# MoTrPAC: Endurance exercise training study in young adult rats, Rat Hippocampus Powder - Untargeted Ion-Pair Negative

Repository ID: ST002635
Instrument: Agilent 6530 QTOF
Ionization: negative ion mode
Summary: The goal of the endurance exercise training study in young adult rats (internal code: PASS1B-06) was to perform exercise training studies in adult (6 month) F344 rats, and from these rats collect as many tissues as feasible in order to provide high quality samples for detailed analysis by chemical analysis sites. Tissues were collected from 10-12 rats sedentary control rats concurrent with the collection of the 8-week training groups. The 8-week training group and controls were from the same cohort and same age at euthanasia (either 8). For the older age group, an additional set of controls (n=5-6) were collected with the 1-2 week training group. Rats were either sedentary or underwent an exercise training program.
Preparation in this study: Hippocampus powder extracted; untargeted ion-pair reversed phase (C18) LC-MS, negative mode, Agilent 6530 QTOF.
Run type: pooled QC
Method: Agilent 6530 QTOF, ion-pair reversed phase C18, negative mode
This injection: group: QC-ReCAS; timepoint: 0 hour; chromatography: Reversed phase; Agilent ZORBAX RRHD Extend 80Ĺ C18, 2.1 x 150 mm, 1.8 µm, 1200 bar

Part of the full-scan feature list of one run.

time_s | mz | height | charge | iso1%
75 | 528.106 | 2.5e3 | - | -
76 | 381.110 | 2.2e4 | 1 | 13
76 | 631.139 | 1.8e4 | - | -
76 | 756.154 | 1.5e4 | - | -
76 | 881.168 | 1.2e4 | 1 | 33
76 | 1131.196 | 8.6e3 | - | -
76 | 763.226 | 5.7e3 | - | -
76 | 888.240 | 4.8e3 | 1 | 33
76 | 1013.254 | 4.5e3 | 1 | 35
76 | 1138.268 | 3.9e3 | - | -
76 | 839.121 | 3.3e3 | - | -
76 | 633.137 | 3.3e3 | - | -
76 | 758.151 | 3.2e3 | - | -
76 | 589.092 | 3.1e3 | - | -
77 | 249.022 | 1.5e4 | 1 | 11
77 | 499.051 | 1.4e4 | 1 | 17
77 | 749.080 | 1.3e4 | 1 | 24
77 | 624.065 | 1.1e4 | 1 | 17
77 | 874.095 | 1.1e4 | 1 | 26
77 | 1006.182 | 9.1e3 | 1 | 35
77 | 506.125 | 8.2e3 | 1 | 18
77 | 999.108 | 5.9e3 | 1 | 37
77 | 1133.194 | 3.8e3 | 1 | 39
77 | 741.145 | 3.3e3 | - | -
77 | 616.129 | 3.2e3 | - | -
77 | 866.157 | 3.1e3 | - | -
77 | 79.958 | 2.9e3 | - | -
78 | 124.008 | 2.8e4 | 1 | 3
78 | 755.136 | 5.6e3 | - | -
78 | 880.150 | 5.5e3 | - | -
78 | 887.222 | 3.8e3 | - | -
78 | 661.105 | 3.4e3 | 1 | 20
79 | 278.982 | 1.4e4 | 1 | 22
79 | 286.060 | 8.5e3 | - | -
79 | 630.121 | 6.4e3 | - | -
79 | 505.106 | 4.9e3 | - | -
79 | 637.193 | 4.3e3 | - | -
79 | 762.207 | 4.1e3 | - | -
79 | 636.175 | 4.1e3 | - | -
79 | 886.205 | 3.7e3 | - | -
79 | 411.075 | 3.0e3 | - | -
79 | 792.177 | 2.6e3 | - | -
80 | 367.106 | 8.7e3 | - | -
80 | 366.110 | 2.8e3 | - | -
104 | 980.017 | 1.9e5 | 1 | 24
104 | 1037.931 | 4.5e4 | 1 | 33
104 | 982.994 | 1.2e4 | 1 | 20
104 | 1051.947 | 7.9e3 | - | -
104 | 955.971 | 6.7e3 | 1 | 27
104 | 1062.019 | 4.3e3 | 1 | 28
104 | 1079.940 | 3.9e3 | - | -
104 | 1155.977 | 3.5e3 | 1 | 39
105 | 111.021 | 2.9e3 | - | -
135 | 151.027 | 7.4e3 | - | -
143 | 518.246 | 3.6e3 | - | -
143 | 130.944 | 3.1e3 | - | -
143 | 523.157 | 3.0e3 | - | -
143 | 529.175 | 2.6e3 | - | -
143 | 436.242 | 2.5e3 | - | -
145 | 243.062 | 3.0e3 | - | -
146 | 447.172 | 2.5e3 | - | -
147 | 116.929 | 7.8e3 | - | -
208 | 158.939 | 3.5e3 | - | -
217 | 116.929 | 4.2e3 | - | -
220 | 146.046 | 6.3e3 | 1 | 11
221 | 245.972 | 4.1e3 | 1 | 26
222 | 183.971 | 3.0e3 | - | -
246 | 158.940 | 4.9e3 | - | -
283 | 116.929 | 3.7e3 | - | -
302 | 158.939 | 5.8e3 | - | -
340 | 648.199 | 2.7e3 | 1 | 29
353 | 980.017 | 1.6e5 | 1 | 21
353 | 1023.979 | 1.4e4 | 1 | 17
353 | 1051.946 | 1.2e4 | 1 | 29
353 | 966.001 | 9.4e3 | 1 | 25
353 | 1037.930 | 7.3e3 | 1 | 31
353 | 955.971 | 7.2e3 | - | -
353 | 982.992 | 6.7e3 | - | -
353 | 102.976 | 5.8e3 | - | -
353 | 1079.943 | 4.7e3 | 1 | 55
358 | 298.023 | 2.5e3 | - | -
359 | 194.947 | 3.8e3 | - | -
359 | 292.923 | 3.4e3 | - | -
359 | 96.970 | 2.6e3 | - | -
360 | 955.972 | 1.2e4 | - | -
360 | 957.970 | 4.4e3 | - | -
360 | 744.758 | 2.5e3 | - | -
361 | 135.895 | 2.5e3 | - | -
362 | 134.895 | 1.9e4 | - | -
362 | 136.892 | 7.2e3 | - | -
364 | 956.975 | 2.9e3 | - | -
383 | 1010.026 | 6.8e3 | 1 | 29
387 | 419.049 | 2.7e3 | - | -
388 | 89.025 | 3.2e3 | - | -
388 | 531.062 | 2.6e3 | 1 | 20
395 | 201.038 | 2.6e3 | - | -
397 | 116.929 | 5.6e3 | - | -
405 | 171.007 | 2.6e3 | - | -
413 | 180.842 | 2.6e3 | - | -
413 | 178.845 | 2.6e3 | - | -
431 | 684.084 | 1.3e4 | 1 | 24
431 | 644.040 | 7.1e3 | 1 | 30
431 | 562.036 | 5.5e3 | 1 | 24
431 | 993.658 | 4.0e3 | 2 | 77
431 | 1004.647 | 3.2e3 | 2 | 80
431 | 726.042 | 2.9e3 | 1 | 29
432 | 662.102 | 8.2e4 | 1 | 27
432 | 540.054 | 4.7e4 | 1 | 20
432 | 744.104 | 1.5e4 | 1 | 29
432 | 760.075 | 8.6e3 | 1 | 26
432 | 720.052 | 4.5e3 | 1 | 34
432 | 762.028 | 3.6e3 | 1 | 58
432 | 747.079 | 3.6e3 | 1 | 34
432 | 725.096 | 3.5e3 | 1 | 44
432 | 638.021 | 2.9e3 | - | -
438 | 1007.135 | 2.9e3 | 1 | 37
444 | 505.000 | 3.9e3 | - | -
445 | 587.003 | 3.1e3 | 1 | 36
457 | 422.998 | 2.5e3 | - | -
458 | 130.945 | 5.5e3 | - | -
473 | 647.065 | 1.3e4 | 1 | 24
473 | 146.966 | 1.1e4 | - | -
473 | 669.047 | 4.5e3 | 1 | 34
473 | 754.025 | 2.6e3 | 1 | 21
474 | 993.083 | 3.1e3 | 1 | 39
480 | 671.075 | 3.4e3 | 1 | 23
481 | 686.087 | 2.8e3 | - | -
482 | 695.087 | 2.9e3 | - | -
483 | 710.099 | 3.4e3 | 1 | 29
512 | 1077.182 | 2.8e3 | - | -
513 | 693.119 | 1.5e5 | 1 | 27
513 | 1040.182 | 4.4e4 | 1 | 44
513 | 1062.163 | 3.5e4 | 1 | 40
513 | 715.101 | 3.3e4 | 1 | 28
513 | 346.056 | 2.5e4 | 1 | 12
513 | 1084.145 | 2.0e4 | 1 | 44
513 | 565.166 | 9.0e3 | 1 | 29
513 | 708.138 | 8.5e3 | - | -
513 | 428.059 | 6.6e3 | 1 | 11
513 | 445.981 | 5.1e3 | 1 | 26
513 | 1078.135 | 4.8e3 | 1 | 28
513 | 431.034 | 4.6e3 | 1 | 19
513 | 587.149 | 3.8e3 | 1 | 22
513 | 1055.200 | 3.3e3 | 1 | 53
513 | 813.071 | 2.6e3 | 1 | 35
514 | 800.078 | 7.3e3 | 1 | 32
514 | 730.119 | 2.6e3 | - | -
515 | 1169.121 | 5.8e3 | - | -
515 | 737.083 | 3.6e3 | 1 | 35
515 | 510.061 | 3.5e3 | 1 | 24
516 | 885.055 | 3.2e3 | 1 | 37
542 | 844.360 | 2.8e3 | - | -
543 | 655.109 | 1.3e4 | - | -
543 | 958.208 | 4.3e3 | 1 | 40
543 | 649.095 | 4.1e3 | 1 | 30
543 | 711.071 | 3.3e3 | 1 | 47
544 | 611.146 | 2.7e5 | 1 | 26
544 | 633.127 | 5.0e4 | 1 | 28
544 | 980.189 | 3.3e3 | 1 | 47
546 | 656.112 | 4.0e3 | - | -
547 | 773.198 | 1.5e4 | 1 | 35
547 | 795.179 | 5.2e3 | 1 | 32
548 | 554.123 | 5.6e3 | 1 | 22
554 | 629.135 | 8.5e3 | 1 | 30
554 | 712.160 | 2.7e3 | 1 | 37
559 | 613.140 | 1.1e4 | 1 | 30
561 | 672.008 | 4.2e3 | 1 | 26
561 | 604.070 | 3.2e3 | 1 | 28
562 | 1153.083 | 1.0e4 | - | -
562 | 1175.066 | 7.0e3 | - | -
562 | 1197.050 | 2.9e3 | 1 | 38
563 | 565.048 | 8.8e4 | 1 | 17
563 | 587.030 | 1.6e4 | 1 | 20
563 | 1131.103 | 6.7e3 | 1 | 34
563 | 669.033 | 2.5e3 | 1 | 35
564 | 606.075 | 2.9e5 | 1 | 20
564 | 1194.111 | 2.2e4 | 1 | 41
564 | 1172.128 | 1.9e4 | 1 | 39
564 | 798.012 | 4.3e3 | - | -
564 | 691.051 | 3.9e3 | 1 | 23
564 | 650.035 | 3.4e3 | 1 | 26
565 | 628.057 | 4.3e4 | 1 | 23
565 | 713.035 | 1.0e4 | 1 | 20
566 | 710.059 | 3.9e3 | 1 | 40
573 | 588.076 | 3.5e3 | 1 | 28
578 | 750.001 | 2.9e3 | - | -
579 | 558.064 | 5.0e4 | 1 | 22
579 | 643.042 | 7.2e3 | 1 | 23
579 | 1139.115 | 6.4e3 | 1 | 43
579 | 1161.098 | 5.2e3 | 1 | 41
579 | 665.026 | 4.5e3 | 1 | 27
579 | 1183.080 | 2.8e3 | 1 | 40
580 | 580.046 | 6.7e3 | 1 | 25
580 | 1117.134 | 3.6e3 | 1 | 54
581 | 788.068 | 3.1e3 | 1 | 20
583 | 981.020 | 4.1e3 | - | -
583 | 61.989 | 3.6e3 | - | -
590 | 742.068 | 5.4e3 | 1 | 30
590 | 96.960 | 3.0e3 | - | -
592 | 664.117 | 1.3e4 | 1 | 25
